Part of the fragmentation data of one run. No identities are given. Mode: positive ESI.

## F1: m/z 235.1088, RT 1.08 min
m/z 86.0944 121 | 91.0536 43 | 110.0727 52 | 114.0426 45 | 120.0815 999 | 121.0847 72 | 136.0751 50 | 144.0818 50 | 146.0588 38 | 160.0757 54 | 162.0909 102 | 207.1148 491 | 222.0964 41 | 235.1099 500.

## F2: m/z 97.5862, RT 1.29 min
m/z 80.0478 87 | 95.0611 65 | 97.5854 999.

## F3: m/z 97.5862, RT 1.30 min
m/z 80.0477 207 | 97.5860 999.

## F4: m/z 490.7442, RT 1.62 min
m/z 84.0793 53 | 110.0707 88 | 116.0703 115 | 120.0812 37 | 129.1021 94 | 136.0757 36 | 217.1323 41 | 244.1319 68 | 245.1287 83 | 341.1819 60 | 360.6871 999 | 361.1875 399 | 361.6898 102 | 488.2486 61.

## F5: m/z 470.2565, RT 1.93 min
m/z 110.0701 47 | 123.0914 53 | 130.0510 46 | 147.0796 99 | 153.1359 60 | 181.0977 41 | 181.1330 352 | 182.1405 50 | 199.0885 102 | 209.1299 133 | 227.0848 167 | 244.1295 999 | 245.1311 100 | 452.2478 52.

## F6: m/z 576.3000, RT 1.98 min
m/z 110.0710 279 | 155.0927 215 | 217.1205 431 | 235.1161 183 | 245.1297 201 | 266.1237 255 | 314.1722 999 | 315.1742 166 | 331.1642 173 | 363.1788 158 | 419.7194 309 | 420.2212 168 | 428.2113 247 | 576.2977 492.

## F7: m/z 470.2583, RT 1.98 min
m/z 86.0966 33 | 130.0497 33 | 147.0773 80 | 153.1375 43 | 163.1226 26 | 181.1335 250 | 182.1375 39 | 199.0900 37 | 209.1294 110 | 227.0854 68 | 229.1521 38 | 244.1296 999 | 245.1329 90 | 452.2465 55.

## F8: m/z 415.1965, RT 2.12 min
m/z 86.0970 48 | 91.0543 60 | 119.0489 49 | 136.0754 999 | 137.0793 90 | 213.1243 59 | 227.1148 186 | 239.1025 155 | 244.1409 95 | 273.1467 49 | 282.1506 48 | 355.1764 47 | 363.6860 46 | 407.2043 136.

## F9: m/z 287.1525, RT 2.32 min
m/z 112.0832 134 | 113.0674 55 | 116.0671 999 | 117.0697 59 | 120.0769 132 | 127.0820 122 | 142.0934 364 | 155.0766 77 | 157.1040 49 | 169.1039 101 | 186.1300 210 | 197.0969 72 | 214.1239 659 | 215.1250 50.

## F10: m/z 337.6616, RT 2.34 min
m/z 84.0399 78 | 120.0747 96 | 130.0433 164 | 136.0684 112 | 143.1103 709 | 144.1136 43 | 147.0683 218 | 171.1038 165 | 227.0911 115 | 233.1165 191 | 244.1172 999 | 245.1192 74 | 261.1103 153 | 268.1534 44.

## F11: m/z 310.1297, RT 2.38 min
m/z 84.0701 203 | 104.0396 744 | 116.0562 119 | 120.0658 206 | 129.0862 84 | 130.0699 74 | 147.0954 168 | 199.0920 54 | 217.1055 174 | 226.1263 111 | 238.0986 68 | 244.1359 999 | 245.1008 133 | 245.1396 90.

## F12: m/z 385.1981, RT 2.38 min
m/z 86.0853 95 | 127.0706 169 | 128.0903 34 | 155.0632 141 | 169.1128 38 | 171.0928 38 | 215.1131 999 | 216.1165 89 | 229.1261 21 | 268.1338 60 | 272.1279 361 | 273.1305 36 | 339.1977 26 | 385.1978 105.

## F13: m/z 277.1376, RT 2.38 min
m/z 84.0340 190 | 84.0711 69 | 86.0857 999 | 120.0656 109 | 130.0332 233 | 136.0590 59 | 147.0572 91 | 166.0665 75 | 169.1132 89 | 183.1282 221 | 197.1044 78 | 211.1191 427 | 227.0737 129 | 244.0994 281.

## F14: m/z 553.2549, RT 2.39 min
m/z 86.0836 56 | 120.0633 83 | 130.0307 68 | 136.0559 99 | 147.0552 178 | 169.1091 47 | 183.1233 112 | 211.1132 132 | 244.0945 999 | 245.0795 442 | 283.1040 44 | 310.1672 61 | 343.1494 55 | 553.2549 659.

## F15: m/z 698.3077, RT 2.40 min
m/z 171.0878 115 | 183.1230 603 | 211.1141 387 | 217.0874 631 | 268.1270 153 | 294.1397 141 | 312.1478 551 | 318.1203 289 | 381.1961 110 | 482.2278 790 | 483.2326 201 | 528.2275 999 | 529.2307 253 | 698.3088 409.

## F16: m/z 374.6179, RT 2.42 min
m/z 84.0282 73 | 84.0647 77 | 102.0358 79 | 104.0326 113 | 129.0779 81 | 147.0852 129 | 167.0497 637 | 185.0573 333 | 215.0447 94 | 217.0927 203 | 226.1114 77 | 233.0515 368 | 244.1197 999 | 245.0988 124.

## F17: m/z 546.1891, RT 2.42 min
m/z 116.0482 191 | 136.0499 270 | 143.0906 101 | 215.0990 71 | 233.0847 471 | 234.0882 76 | 261.0741 753 | 262.0773 124 | 268.1143 136 | 279.0815 110 | 286.1228 91 | 376.1162 999 | 377.1191 202 | 431.1470 72.

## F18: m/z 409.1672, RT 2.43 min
m/z 83.0439 114 | 86.0798 170 | 112.0905 68 | 139.0966 482 | 153.0734 328 | 167.0863 292 | 169.1007 208 | 181.0627 74 | 195.0768 562 | 197.0914 343 | 215.0988 999 | 216.1010 83 | 244.0829 171 | 298.1206 514.

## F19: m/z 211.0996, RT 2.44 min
m/z 86.0780 137 | 98.0385 60 | 114.0674 47 | 127.0599 13 | 137.0420 12 | 138.0985 73 | 153.0323 23 | 154.0407 134 | 155.0436 16 | 155.1222 42 | 183.1104 121 | 184.1156 12 | 195.0495 38 | 211.0996 999.

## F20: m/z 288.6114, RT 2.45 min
m/z 83.0405 35 | 86.0759 230 | 95.0378 33 | 110.0451 999 | 111.0477 49 | 116.0431 709 | 117.0451 32 | 138.0336 40 | 161.0714 32 | 178.0923 243 | 223.1035 390 | 224.1060 39 | 251.0916 435 | 252.0946 60.

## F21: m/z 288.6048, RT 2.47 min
m/z 86.0739 261 | 110.0426 999 | 111.0449 47 | 116.0404 813 | 117.0434 39 | 138.0301 34 | 161.0680 37 | 178.0881 231 | 183.1026 32 | 206.0756 35 | 223.0983 460 | 224.1012 46 | 251.0860 522 | 252.0886 64.

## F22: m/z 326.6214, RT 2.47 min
m/z 84.0224 77 | 86.0738 364 | 130.0163 145 | 147.0384 252 | 169.0900 240 | 185.1176 444 | 191.0982 55 | 197.0783 147 | 211.0915 40 | 213.1048 170 | 227.0448 160 | 244.0665 999 | 245.0692 92 | 310.1333 149.

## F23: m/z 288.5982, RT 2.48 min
m/z 86.0720 275 | 110.0402 999 | 111.0427 56 | 116.0379 816 | 117.0410 39 | 138.0274 44 | 161.0640 42 | 178.0840 214 | 183.0975 35 | 206.0712 31 | 223.0932 466 | 224.0953 49 | 251.0802 528 | 252.0826 70.

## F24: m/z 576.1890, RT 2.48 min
m/z 110.0401 653 | 116.0377 174 | 178.0840 577 | 183.0979 454 | 211.0853 472 | 223.0930 674 | 224.0955 83 | 229.0907 83 | 251.0802 855 | 252.0828 114 | 326.1166 879 | 327.1194 145 | 461.1581 294 | 576.1892 999.

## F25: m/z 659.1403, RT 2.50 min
m/z 120.0443 51 | 143.0742 40 | 171.0612 57 | 217.0679 211 | 245.0398 999 | 246.0428 113 | 268.0848 95 | 387.1218 79 | 392.0631 35 | 415.1082 149 | 489.0864 546 | 490.0896 142 | 560.1017 46 | 659.1398 223.

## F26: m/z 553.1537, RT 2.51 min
m/z 86.0687 93 | 167.0264 84 | 183.0906 108 | 211.0756 95 | 212.0342 155 | 229.0800 388 | 230.0389 176 | 244.0504 128 | 245.0348 74 | 309.0441 93 | 325.0812 202 | 343.0869 128 | 440.1076 180 | 553.1547 999.

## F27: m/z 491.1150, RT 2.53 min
m/z 120.0387 25 | 136.0283 235 | 137.0319 27 | 217.0573 21 | 229.0756 999 | 230.0780 113 | 235.0626 104 | 263.0486 60 | 344.0615 52.

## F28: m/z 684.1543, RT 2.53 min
m/z 86.0662 169 | 112.0475 136 | 155.0270 145 | 169.0494 351 | 197.0350 204 | 215.0638 317 | 229.0752 335 | 230.0337 999 | 243.0495 458 | 356.0948 311 | 413.0859 252 | 455.1280 347 | 573.1142 147 | 684.1552 187.

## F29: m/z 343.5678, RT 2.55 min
m/z 86.0624 100 | 112.0425 160 | 120.0331 88 | 127.0365 117 | 142.0416 349 | 155.0204 92 | 156.0337 171 | 169.0420 190 | 185.0918 106 | 186.0621 139 | 214.0455 398 | 229.0650 999 | 230.0678 101 | 311.0599 114.

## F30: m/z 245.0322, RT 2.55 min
m/z 98.0225 32 | 120.0332 324 | 121.0351 20 | 125.0202 15 | 126.0304 15 | 130.9985 17 | 148.0173 36 | 153.0054 40 | 154.0131 347 | 155.0154 28 | 172.0447 57 | 217.0480 121 | 218.0514 19 | 245.0325 999.

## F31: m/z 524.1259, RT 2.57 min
m/z 86.0602 133 | 116.0220 251 | 169.0635 707 | 185.0881 212 | 197.0471 999 | 198.0489 104 | 213.0719 223 | 215.0500 79 | 310.0836 368 | 312.0624 891 | 313.0657 129 | 381.1294 113 | 409.1112 259 | 524.1230 64.

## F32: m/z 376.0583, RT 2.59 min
m/z 86.0580 57 | 120.0275 360 | 121.0297 32 | 183.0702 20 | 185.0823 20 | 217.0389 224 | 218.0413 21 | 229.0543 999 | 230.0555 97 | 245.0209 195 | 246.0233 22 | 279.0490 23 | 376.0582 299.

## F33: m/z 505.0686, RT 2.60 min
m/z 86.0561 57 | 118.9934 20 | 136.0128 211 | 229.0493 999 | 230.0086 56 | 230.0514 122 | 249.0446 114 | 277.0273 38.

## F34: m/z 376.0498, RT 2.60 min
m/z 86.0566 92 | 110.0197 47 | 116.0175 27 | 120.0253 407 | 183.0645 29 | 185.0789 75 | 213.0619 30 | 217.0334 210 | 218.0358 22 | 229.0490 999 | 230.0514 88 | 245.0151 179 | 279.0390 24 | 376.0497 259.

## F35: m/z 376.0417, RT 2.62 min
m/z 84.0041 60 | 86.0544 162 | 116.0151 65 | 120.0223 645 | 136.0095 77 | 169.0507 57 | 185.0759 165 | 197.0315 57 | 213.0565 81 | 217.0302 236 | 229.0442 999 | 230.0441 94 | 245.0103 192 | 376.0407 291.

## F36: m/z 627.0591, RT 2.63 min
m/z 120.0246 90 | 127.0272 147 | 155.0096 240 | 217.0330 188 | 229.0488 549 | 230.0510 71 | 245.0145 104 | 286.0435 168 | 383.0514 999 | 384.0533 203 | 399.0169 62 | 527.5555 55 | 530.0532 65 | 627.0593 828.

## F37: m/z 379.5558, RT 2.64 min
m/z 84.0109 174 | 102.0134 490 | 118.0384 999 | 120.0321 433 | 143.0601 508 | 171.0436 453 | 199.0291 310 | 217.0465 832 | 227.0117 574 | 229.0257 276 | 245.0291 756 | 268.0579 430 | 326.0410 172 | 344.0440 634.

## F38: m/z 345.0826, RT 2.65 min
m/z 86.0613 289 | 110.0269 999 | 111.0293 61 | 116.0237 466 | 138.0117 68 | 165.9951 78 | 178.0623 322 | 183.0766 79 | 217.0635 71 | 223.0658 572 | 224.0684 71 | 229.0629 638 | 251.0496 976 | 252.0528 108.

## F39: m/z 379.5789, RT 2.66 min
m/z 84.0154 194 | 102.0198 631 | 118.0459 917 | 120.0405 450 | 143.0695 666 | 171.0544 363 | 199.0398 367 | 217.0596 999 | 227.0263 623 | 229.0411 294 | 245.0443 846 | 268.0738 517 | 326.0609 241 | 344.0640 949.

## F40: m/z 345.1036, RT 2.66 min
m/z 86.0670 289 | 110.0337 999 | 116.0303 495 | 148.0255 81 | 166.0058 107 | 178.0739 241 | 183.0887 79 | 217.0749 97 | 223.0799 492 | 224.0800 111 | 229.0772 559 | 234.0467 75 | 251.0646 721 | 252.0667 86.

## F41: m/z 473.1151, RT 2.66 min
m/z 86.0680 40 | 120.0400 73 | 183.0868 50 | 197.0625 22 | 217.0597 148 | 218.0638 20 | 229.0772 999 | 230.0801 95 | 245.0452 103 | 263.0525 26 | 342.0736 20 | 376.0964 82 | 473.1178 70.

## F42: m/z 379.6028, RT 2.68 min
m/z 84.0207 251 | 86.0721 320 | 102.0282 322 | 118.0535 999 | 120.0477 467 | 143.0787 491 | 171.0653 423 | 217.0717 891 | 227.0403 531 | 229.0569 267 | 229.0923 373 | 245.0621 849 | 268.0893 538 | 344.0868 778.

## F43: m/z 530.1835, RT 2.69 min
m/z 120.0548 66 | 127.0590 243 | 128.0612 20 | 155.0480 257 | 229.1057 999 | 230.1087 125 | 274.0948 37 | 284.0779 31 | 302.0856 109 | 303.0876 20 | 376.1424 78 | 399.1176 38 | 530.1843 144.

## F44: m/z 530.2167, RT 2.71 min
m/z 120.0619 82 | 127.0674 254 | 155.0580 236 | 156.0599 20 | 229.1199 999 | 230.1236 118 | 274.1134 33 | 284.0957 28 | 302.1035 107 | 303.1054 22 | 376.1656 64 | 399.1454 33 | 530.2151 135.

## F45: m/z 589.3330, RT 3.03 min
m/z 151.0497 300 | 152.0343 99 | 163.0505 154 | 184.0759 351 | 219.1129 175 | 229.1545 296 | 236.1394 338 | 237.1326 51 | 245.1117 71 | 264.1346 331 | 319.1434 75 | 326.2079 999 | 327.2113 217 | 347.1387 105.

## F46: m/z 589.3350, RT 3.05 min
m/z 151.0509 408 | 163.0497 93 | 184.0756 370 | 185.0786 94 | 219.1153 214 | 229.1555 277 | 230.1138 162 | 236.1399 312 | 245.1132 141 | 264.1353 310 | 319.1456 83 | 326.2081 999 | 327.2111 128 | 347.1391 141.

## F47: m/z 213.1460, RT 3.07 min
m/z 86.0956 21 | 87.0985 15 | 97.0788 20 | 99.0598 17 | 110.0530 15 | 129.9805 13 | 143.9900 17 | 171.1128 14 | 177.1683 15 | 179.0898 15 | 185.1320 14 | 187.1213 12 | 197.1259 14 | 213.1465 999.

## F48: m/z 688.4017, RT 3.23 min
m/z 137.1085 62 | 147.0742 71 | 151.1225 94 | 193.1702 182 | 221.1648 309 | 222.1693 58 | 229.1572 81 | 230.1118 67 | 244.1287 592 | 249.1599 999 | 250.1637 150 | 344.1796 63 | 440.2496 656 | 441.2505 144.

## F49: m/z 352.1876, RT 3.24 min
m/z 116.0718 56 | 123.0561 117 | 137.1072 48 | 179.1190 615 | 180.1214 60 | 207.1120 77 | 235.1084 999 | 236.1081 69 | 352.1879 450.

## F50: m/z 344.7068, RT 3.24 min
m/z 101.0654 140 | 112.0775 129 | 130.0511 604 | 132.0775 216 | 153.1041 219 | 206.1010 137 | 221.1648 866 | 227.1022 288 | 228.0977 241 | 232.1085 251 | 234.1462 190 | 244.1289 302 | 249.1604 999 | 311.1404 155.

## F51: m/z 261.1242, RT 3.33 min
m/z 98.0588 305 | 99.0761 289 | 121.0947 190 | 136.0790 999 | 147.0419 206 | 153.0367 281 | 154.0724 198 | 159.0813 198 | 166.0878 396 | 183.0892 305 | 197.1274 239 | 202.1016 314 | 218.1269 198 | 234.1345 388.

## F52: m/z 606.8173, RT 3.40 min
m/z 120.0806 86 | 136.0754 445 | 154.1222 124 | 155.0810 164 | 183.1496 107 | 217.1362 91 | 230.1135 999 | 231.1161 119 | 245.1268 114 | 337.2211 213 | 344.1790 113 | 365.2184 310 | 366.2239 106 | 594.3215 101.

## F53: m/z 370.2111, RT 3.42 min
m/z 86.0966 149 | 160.0493 47 | 178.0606 617 | 183.1497 185 | 188.0460 72 | 206.0558 520 | 211.1438 97 | 217.0699 42 | 229.1551 719 | 230.1599 99 | 273.1357 999 | 274.1379 182 | 301.1300 623 | 302.1299 89.

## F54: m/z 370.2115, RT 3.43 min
m/z 86.0966 233 | 160.0498 73 | 178.0621 430 | 183.1488 204 | 188.0463 60 | 206.0563 285 | 211.1448 112 | 229.1560 800 | 230.1587 134 | 242.1470 48 | 273.1352 999 | 274.1378 177 | 301.1297 638 | 302.1332 177.

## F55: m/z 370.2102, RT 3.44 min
m/z 86.0966 162 | 160.0525 74 | 178.0612 421 | 183.1537 180 | 206.0566 222 | 211.1463 113 | 229.1566 564 | 230.1521 59 | 241.1612 58 | 255.1216 56 | 273.1365 999 | 274.1396 150 | 301.1313 506 | 302.1374 148.

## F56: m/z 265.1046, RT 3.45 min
m/z 86.0948 117 | 116.0749 98 | 119.9557 65 | 139.1296 98 | 145.0480 74 | 158.0927 92 | 166.0854 135 | 177.0518 74 | 180.1123 68 | 194.0862 74 | 211.0938 80 | 221.1069 98 | 224.1180 83 | 265.1048 999.

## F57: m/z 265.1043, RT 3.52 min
m/z 84.0433 128 | 125.0708 137 | 130.0988 171 | 133.0999 124 | 151.0406 154 | 171.1131 137 | 175.9894 137 | 203.0799 158 | 203.0984 132 | 233.1314 188 | 237.0825 175 | 242.1325 307 | 255.1143 128 | 265.1065 999.

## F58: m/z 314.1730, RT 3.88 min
m/z 105.0697 770 | 149.9378 913 | 172.1082 856 | 186.0877 685 | 188.0619 970 | 189.0758 713 | 235.9849 713 | 243.0869 885 | 271.0794 999 | 286.1571 999 | 287.0721 685 | 290.2325 713 | 307.0820 828 | 308.0653 742.

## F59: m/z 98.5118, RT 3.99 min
m/z 78.0048 129 | 86.0064 88 | 87.0051 999 | 90.0025 88 | 90.9444 75 | 96.0079 534.

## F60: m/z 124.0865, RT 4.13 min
m/z 79.0516 51 | 84.9597 76 | 105.0340 130 | 106.0738 326 | 107.0587 44 | 108.0434 126 | 108.9539 47 | 115.9621 70 | 124.0886 999.

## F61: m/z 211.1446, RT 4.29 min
m/z 86.0956 154 | 98.0617 62 | 114.0894 46 | 140.0518 27 | 144.0837 62 | 151.9687 32 | 153.0621 34 | 154.0731 88 | 162.0152 30 | 167.0757 29 | 178.0612 31 | 183.1528 31 | 187.0775 80 | 211.1456 999.

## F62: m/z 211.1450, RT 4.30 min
m/z 86.0621 29 | 86.0975 35 | 113.0730 24 | 114.0901 54 | 136.0446 23 | 138.1291 127 | 154.0736 67 | 162.0892 24 | 168.9460 24 | 183.1481 111 | 190.9675 25 | 192.0966 34 | 200.0383 26 | 211.1456 999.

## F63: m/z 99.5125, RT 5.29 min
m/z 97.0092 999 | 97.0309 97 | 98.0107 122.

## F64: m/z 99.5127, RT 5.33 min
m/z 87.0044 107 | 88.0067 110 | 97.0095 999.

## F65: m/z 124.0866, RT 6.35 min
m/z 79.0499 47 | 80.0485 53 | 83.0574 109 | 84.9574 49 | 106.0774 90 | 115.9633 177 | 116.9727 70 | 124.0884 999.

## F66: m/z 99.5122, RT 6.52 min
m/z 78.9984 110 | 88.0040 525 | 89.0060 107 | 97.0097 999.

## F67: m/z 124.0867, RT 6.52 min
m/z 106.0742 61 | 124.0868 999.

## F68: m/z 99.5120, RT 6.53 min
m/z 79.0031 247 | 88.0043 388 | 88.0267 118 | 97.0092 999 | 98.0082 47.

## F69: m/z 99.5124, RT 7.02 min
m/z 76.9160 67 | 88.0052 218 | 97.0098 999 | 98.0071 106.

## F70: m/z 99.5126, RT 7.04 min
m/z 88.0033 59 | 97.0091 999.

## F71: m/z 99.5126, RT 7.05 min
m/z 79.0001 296 | 88.0023 228 | 92.9431 120 | 97.0091 999 | 98.0067 90.

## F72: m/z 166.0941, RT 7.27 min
m/z 96.0815 154 | 103.0601 124 | 107.0470 85 | 108.0522 174 | 115.9577 114 | 120.0780 736 | 124.0848 328 | 125.0769 179 | 136.0980 94 | 148.0899 124 | 148.9506 55 | 156.9511 99 | 166.0941 999.

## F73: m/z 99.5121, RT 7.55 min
m/z 88.0024 112 | 88.1819 123 | 88.5038 127 | 97.0091 999 | 97.5118 86 | 99.5101 123.

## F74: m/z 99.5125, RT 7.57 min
m/z 83.9959 104 | 88.0060 127 | 96.8675 54 | 97.0095 999 | 97.1062 85 | 97.1277 42 | 98.0072 640.

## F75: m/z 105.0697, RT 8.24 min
m/z 103.0539 104 | 105.0699 999.

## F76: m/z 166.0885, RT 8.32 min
m/z 82.0252 53 | 94.0588 50 | 103.0522 128 | 107.0497 85 | 120.0795 999 | 120.1266 46 | 121.0780 71 | 124.0850 329 | 125.0675 59 | 125.0906 81 | 131.0497 102 | 148.0735 53 | 149.0566 90 | 149.1078 47.

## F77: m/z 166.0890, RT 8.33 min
m/z 83.0595 104 | 84.0406 74 | 107.0610 80 | 120.0794 999 | 121.0816 111 | 122.0776 44 | 124.0882 409 | 125.0905 47 | 132.0555 58 | 133.9706 54 | 135.1170 53 | 148.0862 73 | 149.0602 102 | 166.0894 612.

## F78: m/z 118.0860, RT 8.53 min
m/z 74.9350 160 | 93.9351 46 | 94.9454 185 | 96.9371 62 | 97.0030 111 | 104.9395 72 | 118.0833 999.

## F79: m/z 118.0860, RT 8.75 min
m/z 76.9330 176 | 97.0068 109 | 104.0154 105 | 118.0876 999.

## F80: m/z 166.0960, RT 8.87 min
m/z 83.0488 28 | 120.0637 90 | 120.0819 507 | 121.0801 96 | 122.0189 42 | 123.0879 64 | 124.0853 885 | 125.0901 100 | 126.0622 34 | 131.0513 50 | 133.0786 74 | 138.0906 48 | 166.0975 999.

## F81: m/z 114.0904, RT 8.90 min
m/z 79.0510 110 | 100.0058 160 | 108.0085 64 | 114.0891 999.

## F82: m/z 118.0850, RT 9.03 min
m/z 93.9572 28 | 94.9419 166 | 118.0864 999.

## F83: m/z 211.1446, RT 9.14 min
m/z 86.0977 137 | 98.0610 235 | 99.0647 61 | 129.0718 79 | 150.0502 76 | 153.0755 55 | 164.1057 67 | 168.0744 94 | 182.0950 94 | 183.1457 94 | 184.1501 52 | 211.1461 999.

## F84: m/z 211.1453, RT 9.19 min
m/z 86.0993 163 | 114.0920 122 | 121.0830 58 | 138.1173 58 | 153.1586 51 | 156.0915 75 | 168.0723 46 | 168.0903 29 | 183.1551 56 | 185.1160 51 | 195.0887 53 | 211.1464 999.

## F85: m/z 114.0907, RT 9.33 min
m/z 108.0113 85 | 114.0905 999.

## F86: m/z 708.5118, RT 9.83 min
m/z 251.0473 60 | 327.0771 161 | 383.1445 96 | 439.2050 262 | 440.2079 56 | 495.2671 396 | 496.2684 137 | 551.3295 132 | 607.3884 244 | 608.3937 138 | 663.4537 999 | 664.4570 419 | 665.4572 104 | 708.5131 111.

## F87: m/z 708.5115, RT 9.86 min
m/z 251.0466 61 | 327.0781 149 | 383.1399 99 | 439.2034 220 | 440.2078 65 | 495.2664 341 | 496.2691 108 | 551.3306 103 | 607.3913 229 | 608.3956 105 | 663.4550 999 | 664.4580 459 | 665.4585 94 | 708.5126 90.

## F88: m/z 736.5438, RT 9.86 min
m/z 75.0999 999 | 82.9446 131 | 123.0030 136 | 173.0806 131 | 201.9571 126 | 225.0725 218 | 305.6713 141 | 383.1440 242 | 444.6948 170 | 495.2779 189 | 663.4476 179 | 664.4760 204 | 733.4962 145 | 736.5405 897.

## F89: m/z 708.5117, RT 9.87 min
m/z 251.0479 51 | 327.0773 165 | 383.1411 86 | 439.2048 245 | 440.2064 61 | 495.2661 370 | 496.2692 134 | 551.3281 88 | 607.3914 244 | 608.3929 99 | 663.4539 999 | 664.4574 429 | 665.4590 83 | 708.5114 109.

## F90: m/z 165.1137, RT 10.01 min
m/z 90.0352 85 | 103.0536 124 | 106.0692 64 | 107.0608 77 | 118.9617 85 | 120.0796 363 | 124.0879 999 | 125.0888 171 | 130.8525 68 | 134.9758 60 | 148.0453 73 | 148.0809 188 | 149.0748 162 | 165.1151 802.

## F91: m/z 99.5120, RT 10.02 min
m/z 74.9358 35 | 87.0020 42 | 88.0046 283 | 88.9995 71 | 92.9463 20 | 96.0084 39 | 97.0098 999 | 97.1343 20 | 98.0058 117.

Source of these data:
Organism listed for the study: Escherichia coli
MS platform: maXis 4G
Study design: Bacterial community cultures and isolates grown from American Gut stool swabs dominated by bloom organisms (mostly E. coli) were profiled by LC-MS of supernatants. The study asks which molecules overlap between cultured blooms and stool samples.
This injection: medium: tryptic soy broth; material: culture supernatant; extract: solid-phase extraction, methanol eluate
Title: AMG Bloom Attack
